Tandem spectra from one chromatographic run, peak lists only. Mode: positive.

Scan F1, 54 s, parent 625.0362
331.952(3)
393.970(4)
413.977(3)
415.971(2)
455.986(4)
475.991(4)
477.987(6)
540.004(15)
541.008(5)
558.015(6)
622.028(100)
623.031(37)

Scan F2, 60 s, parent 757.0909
136.065(9)
282.960(5)
397.755(6)
419.416(5)
420.883(6)
440.466(5)
444.405(6)
452.809(6)
455.533(5)
460.887(5)
466.980(5)
484.886(5)
519.990(5)
530.908(7)
546.950(6)
550.409(5)
558.043(7)
559.946(5)
567.271(6)
568.588(5)
577.735(5)
585.916(6)
596.336(5)
609.010(5)
622.028(15)
622.175(6)
624.721(6)
635.094(6)
644.008(100)
645.010(24)
646.016(6)
653.873(5)
668.978(5)
677.988(5)
698.836(5)
731.944(5)

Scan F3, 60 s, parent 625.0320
331.953(3)
393.970(4)
413.977(3)
415.972(3)
455.988(3)
475.993(3)
477.988(8)
540.005(15)
541.007(3)
558.015(6)
622.028(100)
623.030(39)

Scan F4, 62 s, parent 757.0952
119.036(4)
136.070(21)
137.072(4)
250.092(4)
259.084(3)
265.022(3)
302.930(4)
369.962(4)
383.050(5)
385.997(5)
387.025(4)
400.384(4)
404.932(4)
413.473(4)
421.177(5)
421.936(5)
467.122(6)
473.295(3)
474.333(5)
482.866(6)
500.413(4)
509.813(5)
521.750(4)
559.800(3)
585.416(3)
622.020(6)
626.218(4)
644.007(100)
644.088(4)
644.154(4)
645.010(23)
646.013(6)
648.490(4)
652.318(4)
665.407(3)
731.067(4)

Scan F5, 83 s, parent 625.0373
245.939(2)
331.953(3)
351.958(2)
393.969(5)
413.975(2)
415.972(3)
455.988(3)
475.994(4)
477.988(7)
540.004(15)
541.007(4)
558.017(5)
622.028(100)
623.030(31)

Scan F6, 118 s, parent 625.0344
331.953(2)
351.959(2)
393.970(4)
413.977(3)
415.971(3)
455.987(3)
475.993(4)
477.988(5)
540.005(14)
541.010(4)
558.016(4)
622.028(100)
623.030(31)

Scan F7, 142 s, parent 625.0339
289.941(3)
331.954(3)
351.959(2)
393.970(5)
413.975(4)
415.971(4)
455.986(3)
457.984(2)
475.991(4)
477.988(7)
540.005(15)
541.006(5)
558.016(4)
622.028(100)
623.031(35)

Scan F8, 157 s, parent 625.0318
125.992(3)
331.954(2)
393.971(3)
413.974(3)
415.970(4)
455.986(5)
475.993(5)
477.989(7)
540.006(16)
541.009(5)
558.017(7)
622.029(100)
623.031(37)

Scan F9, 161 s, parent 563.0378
92.049(3)
156.013(2)
189.068(3)
293.013(100)
294.016(18)
295.010(12)
311.022(4)
326.981(2)
344.996(5)
363.011(2)

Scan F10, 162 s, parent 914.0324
156.010(6)
271.031(4)
291.239(2)
293.013(100)
294.018(15)
295.011(13)
311.024(5)
313.019(2)
314.995(2)
329.234(2)
468.468(2)
505.022(2)
505.844(2)
529.979(3)
531.069(2)
591.903(2)
622.036(2)
633.878(2)
634.854(3)
644.007(16)
648.592(2)
715.175(3)
718.081(2)
723.867(2)
767.932(2)
822.516(3)
831.990(2)

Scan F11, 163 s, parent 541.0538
71.045(3)
92.049(4)
108.044(16)
109.045(4)
116.028(7)
152.082(5)
156.011(100)
156.053(3)
157.012(16)
158.007(10)
167.032(4)
174.945(4)
253.984(3)
254.938(4)
261.969(3)
271.032(59)
272.033(7)
273.026(13)
306.010(5)
321.000(4)
322.112(4)
331.992(3)
338.079(3)
338.888(3)
344.995(4)
352.205(3)
368.919(4)
369.041(4)
378.264(4)
386.927(5)
392.945(3)
394.100(3)
395.473(4)
400.412(4)
442.082(3)
485.140(4)

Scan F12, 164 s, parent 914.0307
112.051(9)
138.004(11)
181.066(6)
224.953(6)
291.236(8)
293.013(100)
294.015(24)
295.011(15)
296.013(7)
311.025(12)
354.859(7)
456.217(7)
478.864(6)
502.933(7)
507.885(7)
510.357(6)
535.435(7)
539.975(7)
550.848(6)
551.413(6)
565.473(7)
601.196(7)
622.019(7)
641.836(7)
643.830(9)
644.008(22)
644.159(7)
644.992(6)
655.282(7)
665.745(7)
692.298(8)
695.854(7)
724.070(8)
737.359(7)
777.392(9)
871.363(7)

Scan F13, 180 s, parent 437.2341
114.925(12)
140.001(11)
184.042(10)
199.101(11)
224.882(14)
230.926(12)
237.151(10)
247.043(12)
249.075(10)
252.939(10)
264.944(14)
267.182(12)
267.887(11)
273.909(12)
278.022(11)
283.914(10)
301.989(10)
312.896(13)
313.197(12)
315.076(11)
317.201(11)
323.870(10)
323.895(10)
327.195(10)
331.894(15)
332.818(12)
360.884(11)
373.888(11)
384.417(11)
395.870(11)
408.886(12)
412.874(11)
414.877(10)
419.201(10)
433.899(10)
437.233(100)

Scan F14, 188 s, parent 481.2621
101.059(8)
105.055(9)
119.088(10)
152.939(8)
171.114(11)
179.049(9)
194.910(8)
213.031(7)
215.087(9)
247.015(9)
262.117(13)
267.006(9)
277.333(8)
288.079(11)
288.883(8)
296.210(8)
311.936(10)
317.169(8)
323.345(8)
324.855(9)
332.042(8)
337.204(11)
341.980(12)
342.800(9)
345.230(9)
350.015(8)
357.873(10)
376.414(9)
390.313(11)
391.842(9)
403.090(11)
410.863(11)
411.890(11)
415.379(8)
461.156(9)
481.258(100)

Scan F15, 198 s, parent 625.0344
267.939(2)
289.942(3)
331.955(3)
393.969(6)
413.977(3)
415.972(3)
455.988(3)
475.993(6)
477.989(9)
478.988(2)
540.006(18)
541.008(5)
558.016(4)
559.015(2)
622.029(100)
623.031(42)

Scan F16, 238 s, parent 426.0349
84.962(9)
92.050(9)
108.046(13)
116.023(8)
116.039(8)
140.017(14)
148.944(9)
156.012(100)
156.083(14)
157.017(8)
158.009(10)
169.990(8)
180.112(10)
184.093(8)
196.080(10)
215.070(7)
223.956(7)
231.174(8)
233.015(9)
247.051(10)
263.055(8)
271.878(8)
283.037(8)
285.020(10)
296.196(8)
302.041(9)
311.012(15)
311.073(7)
313.205(13)
331.224(10)
332.082(8)
339.184(8)
345.060(9)
352.881(9)
373.216(9)
382.867(9)

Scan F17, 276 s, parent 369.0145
148.038(29)
151.940(31)
159.072(30)
189.013(31)
189.046(29)
189.136(31)
205.008(31)
207.952(30)
213.993(32)
223.103(29)
229.923(35)
233.115(28)
247.932(36)
251.944(38)
263.013(35)
268.060(100)
277.281(34)
288.950(35)
289.918(31)
291.158(38)
296.974(32)
297.954(29)
297.987(65)
299.855(28)
309.994(30)
311.010(34)
331.950(41)
336.947(32)
343.378(28)

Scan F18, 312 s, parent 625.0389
125.991(3)
289.945(2)
331.952(3)
351.960(2)
393.972(5)
395.964(2)
413.976(5)
415.970(3)
455.987(4)
457.986(2)
475.993(4)
477.988(8)
540.005(15)
541.006(6)
558.016(6)
622.029(100)
623.031(36)

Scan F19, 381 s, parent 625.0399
247.930(2)
269.935(3)
287.947(3)
289.945(2)
290.927(2)
292.923(2)
329.957(3)
331.954(3)
393.971(6)
413.975(3)
415.971(6)
455.985(3)
475.993(5)
477.987(8)
540.006(18)
541.007(5)
558.017(7)
622.028(100)
623.032(40)

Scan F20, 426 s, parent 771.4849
121.066(9)
122.149(10)
140.067(9)
148.050(13)
153.065(10)
311.088(9)
312.042(10)
329.195(8)
335.016(10)
335.981(9)
345.245(10)
355.208(9)
356.168(9)
361.183(9)
361.920(8)
362.185(8)
375.239(19)
386.072(8)
400.214(8)
407.040(9)
423.163(11)
424.841(9)
437.240(12)
465.281(11)
484.787(10)
489.803(10)
493.077(9)
499.890(9)
533.143(10)
593.149(12)
618.863(9)
624.802(9)
630.046(9)
697.178(8)
735.090(9)
771.486(100)

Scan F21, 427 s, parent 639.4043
97.988(4)
107.089(3)
145.106(3)
171.015(3)
174.052(3)
191.140(3)
197.023(3)
200.875(4)
236.023(3)
239.146(3)
287.156(4)
293.306(3)
301.141(3)
306.365(3)
327.196(3)
328.099(3)
328.164(3)
335.195(4)
339.220(9)
357.234(8)
359.104(4)
360.832(4)
361.307(4)
371.161(3)
375.239(4)
381.112(3)
408.111(3)
419.149(3)
478.665(3)
494.973(3)
519.271(4)
553.303(4)
587.945(3)
595.348(4)
606.180(3)
639.408(100)

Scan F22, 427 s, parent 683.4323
80.950(8)
183.024(6)
205.124(7)
219.024(8)
221.082(6)
287.058(6)
301.058(6)
322.220(5)
329.162(6)
339.181(6)
355.079(6)
360.854(6)
375.201(8)
385.175(19)
403.194(6)
407.132(6)
419.291(6)
425.214(8)
433.130(7)
434.795(6)
442.338(6)
463.076(7)
472.146(6)
480.208(6)
502.123(7)
514.850(6)
543.479(6)
560.668(9)
580.938(6)
584.965(6)
597.309(7)
648.877(6)
665.403(7)
667.606(10)
680.487(6)
683.431(100)

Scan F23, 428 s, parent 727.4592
104.065(7)
145.946(8)
152.056(11)
171.080(8)
176.038(7)
219.104(7)
235.126(6)
236.962(10)
265.119(10)
266.951(8)
315.197(13)
320.969(7)
325.174(6)
331.174(7)
340.218(6)
346.253(8)
357.197(8)
375.251(6)
402.839(6)
420.880(7)
426.047(10)
427.982(8)
430.181(8)
454.784(12)
490.229(7)
492.892(7)
578.760(7)
605.646(9)
644.015(6)
658.692(7)
658.912(7)
685.426(7)
705.095(6)
709.298(7)
724.569(6)
727.459(100)

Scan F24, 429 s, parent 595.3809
111.039(4)
127.043(4)
142.060(3)
144.138(4)
155.076(3)
179.119(4)
219.112(3)
230.120(3)
230.996(5)
256.961(3)
257.051(3)
284.159(3)
285.058(4)
293.216(3)
295.927(3)
298.188(3)
301.140(4)
307.999(3)
315.228(4)
326.226(3)
339.226(3)
357.234(4)
364.105(4)
381.115(4)
399.177(3)
422.305(3)
436.828(3)
459.118(3)
497.186(4)
506.534(3)
521.116(3)
525.295(3)
536.775(3)
549.259(4)
557.100(3)
595.382(100)

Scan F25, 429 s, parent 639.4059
142.954(4)
157.090(6)
197.185(4)
220.084(4)
227.082(4)
247.199(4)
255.053(5)
301.047(5)
301.143(5)
310.913(5)
313.209(4)
316.921(5)
321.210(9)
321.250(4)
322.205(4)
324.078(5)
334.907(5)
339.221(7)
346.249(4)
357.224(15)
358.076(5)
360.862(4)
362.222(5)
375.242(7)
376.246(5)
379.050(5)
382.222(4)
385.186(4)
391.210(4)
409.188(5)
413.935(5)
466.246(4)
484.213(4)
501.491(4)
636.274(6)
639.406(100)

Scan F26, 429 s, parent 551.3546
129.055(4)
134.092(3)
140.981(3)
155.069(3)
156.078(3)
158.013(3)
171.066(5)
171.088(4)
185.085(3)
186.088(4)
189.027(3)
200.098(3)
201.998(3)
236.063(3)
244.133(5)
259.123(3)
261.037(3)
272.055(3)
324.257(3)
339.220(3)
345.246(3)
384.905(3)
399.212(4)
412.775(3)
448.194(4)
450.233(3)
454.495(3)
461.695(3)
465.249(5)
480.655(3)
484.261(3)
496.934(3)
517.234(3)
537.480(3)
549.278(3)
551.354(100)

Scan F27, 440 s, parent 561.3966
130.105(12)
140.995(12)
142.947(10)
211.138(8)
211.207(13)
215.085(10)
218.057(9)
221.003(8)
221.201(10)
226.977(10)
265.138(10)
274.122(11)
291.233(25)
298.167(13)
303.224(8)
314.185(10)
317.010(8)
319.183(11)
321.235(10)
324.086(10)
330.126(9)
335.164(9)
335.275(12)
337.170(8)
373.216(9)
393.237(11)
393.774(12)
407.176(8)
407.963(9)
413.931(8)
433.047(10)
443.225(9)
450.077(10)
527.178(9)
532.991(10)
561.395(100)

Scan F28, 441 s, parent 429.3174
90.974(3)
125.960(3)
135.082(3)
141.005(3)
147.115(3)
151.055(2)
154.982(3)
167.081(3)
169.042(3)
172.999(3)
184.023(3)
213.815(2)
234.913(3)
246.949(3)
249.088(2)
267.091(2)
271.171(3)
283.094(3)
284.913(2)
311.293(8)
312.297(2)
316.189(3)
321.207(3)
324.324(12)
324.870(2)
339.207(3)
343.124(3)
348.425(3)
355.217(5)
357.230(3)
360.839(3)
364.041(3)
371.207(4)
384.963(3)
413.276(2)
429.318(100)

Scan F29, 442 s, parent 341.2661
81.960(9)
107.052(8)
124.991(10)
136.066(9)
145.099(9)
146.071(9)
162.098(10)
163.076(10)
164.937(6)
204.964(6)
205.107(6)
220.878(9)
225.088(11)
239.140(6)
250.184(9)
251.103(6)
253.044(7)
258.915(6)
267.146(10)
271.158(5)
276.970(7)
285.175(11)
286.082(7)
293.187(8)
294.980(6)
298.181(7)
301.168(8)
302.211(7)
303.145(7)
311.197(6)
321.208(9)
322.224(6)
323.238(7)
329.249(9)
339.108(6)
341.263(100)

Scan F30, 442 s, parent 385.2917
82.942(6)
90.972(5)
109.100(7)
118.878(5)
135.121(5)
169.050(5)
177.073(4)
183.083(8)
201.005(4)
203.017(5)
203.144(4)
206.016(4)
217.157(6)
220.241(5)
227.067(5)
231.942(5)
241.133(7)
268.158(6)
271.210(5)
294.195(5)
297.073(5)
307.250(4)
309.096(4)
321.200(4)
322.231(5)
322.713(5)
324.330(22)
337.200(6)
338.369(6)
339.217(7)
347.283(5)
356.701(5)
373.205(4)
375.231(5)
383.300(6)
385.291(100)

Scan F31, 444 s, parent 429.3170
90.972(10)
95.037(10)
107.082(10)
109.064(10)
115.079(8)
140.995(12)
149.128(8)
151.040(12)
170.833(11)
178.792(12)
192.026(10)
201.112(9)
203.028(10)
210.200(8)
217.113(8)
227.789(10)
229.042(8)
229.994(9)
257.111(8)
302.180(9)
311.298(16)
311.382(10)
311.958(11)
312.288(8)
324.326(9)
325.342(9)
335.847(8)
343.010(8)
355.192(12)
368.137(8)
371.190(8)
372.197(9)
395.163(12)
405.113(8)
414.275(8)
429.317(100)

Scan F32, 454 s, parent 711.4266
53.036(7)
148.978(9)
161.079(9)
224.971(8)
238.117(10)
253.044(9)
253.139(9)
257.111(12)
259.168(11)
267.136(10)
285.225(8)
286.879(9)
317.206(11)
324.884(8)
327.192(8)
331.185(8)
335.140(8)
345.193(10)
345.233(8)
349.241(7)
354.081(7)
355.210(9)
397.205(7)
402.819(11)
407.320(9)
433.204(9)
437.056(8)
437.196(15)
439.120(9)
450.098(9)
476.735(11)
509.361(9)
539.777(8)
639.235(9)
688.658(9)
711.425(100)

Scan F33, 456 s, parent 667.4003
99.081(11)
132.983(9)
164.922(10)
202.086(12)
222.954(8)
252.870(10)
277.092(10)
278.898(8)
283.188(10)
286.089(8)
289.082(10)
319.041(9)
329.949(9)
335.096(11)
335.202(10)
343.232(10)
345.230(9)
349.237(11)
357.225(9)
359.224(8)
365.191(9)
367.211(10)
374.812(10)
378.167(10)
392.295(10)
394.950(8)
425.690(8)
458.262(10)
462.318(10)
500.160(8)
577.832(13)
608.148(8)
650.427(8)
663.665(10)
664.921(10)
667.405(100)

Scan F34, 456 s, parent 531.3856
126.053(11)
133.081(9)
147.081(8)
147.113(7)
173.080(9)
194.927(7)
206.096(10)
206.984(8)
219.209(8)
225.132(8)
228.976(8)
232.997(9)
241.111(8)
246.902(7)
259.120(7)
261.011(7)
265.064(7)
279.939(7)
301.140(12)
308.240(7)
310.012(8)
313.272(7)
314.301(7)
325.206(7)
337.192(7)
359.221(7)
363.116(9)
392.902(9)
469.170(7)
469.893(6)
471.144(6)
483.352(7)
484.152(7)
528.251(8)
529.275(8)
531.385(100)

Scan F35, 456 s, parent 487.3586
137.055(5)
142.945(5)
157.098(7)
158.091(8)
174.055(8)
178.991(8)
184.944(5)
205.064(6)
211.063(5)
244.885(5)
253.041(5)
258.765(8)
275.202(6)
288.880(6)
301.137(6)
305.298(5)
311.095(8)
324.211(7)
325.210(13)
329.162(6)
339.280(8)
343.264(7)
344.237(5)
346.210(7)
357.230(5)
369.210(6)
397.185(6)
402.201(5)
405.268(5)
407.300(5)
415.189(6)
423.400(5)
427.229(7)
430.205(6)
485.390(5)
487.358(100)

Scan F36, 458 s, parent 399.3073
98.990(7)
104.023(8)
115.959(6)
141.130(6)
147.077(6)
153.011(7)
157.015(6)
161.009(5)
177.158(6)
193.122(6)
210.134(7)
214.153(6)
226.884(7)
237.152(6)
246.918(6)
252.927(6)
252.981(7)
254.986(5)
266.916(6)
285.252(6)
297.162(7)
303.228(5)
309.194(5)
311.189(6)
315.267(6)
321.204(9)
333.248(5)
335.409(6)
336.915(6)
341.209(5)
342.182(5)
343.221(6)
353.950(6)
355.204(5)
397.229(5)
399.306(100)

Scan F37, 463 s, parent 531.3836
151.094(13)
159.047(11)
164.928(17)
165.093(19)
171.077(12)
183.067(13)
193.080(14)
200.926(12)
207.133(18)
210.128(19)
218.177(15)
218.936(14)
229.213(17)
243.082(13)
244.926(12)
261.185(15)
283.157(12)
303.103(14)
305.072(13)
310.947(13)
311.172(12)
313.213(13)
321.981(16)
341.212(15)
350.867(12)
385.201(13)
387.258(15)
407.320(12)
409.176(14)
409.224(12)
425.181(15)
440.100(13)
453.297(13)
459.314(12)
473.940(12)
531.386(100)

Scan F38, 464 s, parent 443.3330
116.055(4)
133.970(3)
136.064(5)
142.935(4)
149.065(4)
155.031(4)
163.122(3)
164.935(4)
165.129(4)
166.958(3)
174.091(4)
201.171(3)
207.133(4)
224.951(3)
237.053(3)
258.004(4)
261.101(3)
265.213(4)
268.131(5)
277.748(4)
291.300(4)
297.718(3)
309.182(4)
326.204(4)
327.149(3)
337.170(4)
340.166(3)
345.245(4)
359.245(4)
379.189(4)
383.249(3)
401.324(3)
404.225(3)
408.838(4)
426.202(4)
443.333(100)

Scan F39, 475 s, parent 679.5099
164.917(2)
191.077(3)
195.858(3)
202.103(3)
236.099(3)
245.047(2)
260.126(3)
287.092(2)
305.245(11)
306.245(6)
307.769(3)
313.272(3)
327.232(3)
328.974(3)
329.003(2)
332.083(3)
339.199(2)
347.272(3)
349.234(6)
349.271(5)
350.269(2)
350.402(3)
351.250(100)
351.342(2)
352.252(20)
353.135(2)
353.260(9)
353.318(3)
354.072(3)
354.266(4)
357.229(3)
369.202(2)
399.219(3)
423.016(2)
633.408(2)
677.470(4)

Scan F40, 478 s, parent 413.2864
109.100(7)
119.084(6)
134.056(7)
136.066(7)
137.062(10)
151.079(8)
154.065(7)
155.059(6)
165.029(9)
167.143(6)
183.075(6)
194.045(6)
198.936(6)
201.047(7)
207.107(6)
211.031(8)
235.062(6)
235.132(7)
240.910(6)
241.083(7)
245.085(8)
250.067(7)
258.922(8)
276.077(7)
291.226(8)
312.169(8)
313.223(7)
315.161(7)
316.900(9)
317.190(6)
327.226(14)
329.238(6)
341.315(8)
353.098(6)
366.408(7)
413.286(100)

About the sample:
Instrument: maXis
Study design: Fecal metabolomics of young male mice given human milk oligosaccharides or related oligosaccharides (2FL, 3SL, 6SL, GOS, pooled HMO) in drinking water. Feces were sampled before, during and after treatment to follow the metabolic effect over time.
Run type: blank
Method: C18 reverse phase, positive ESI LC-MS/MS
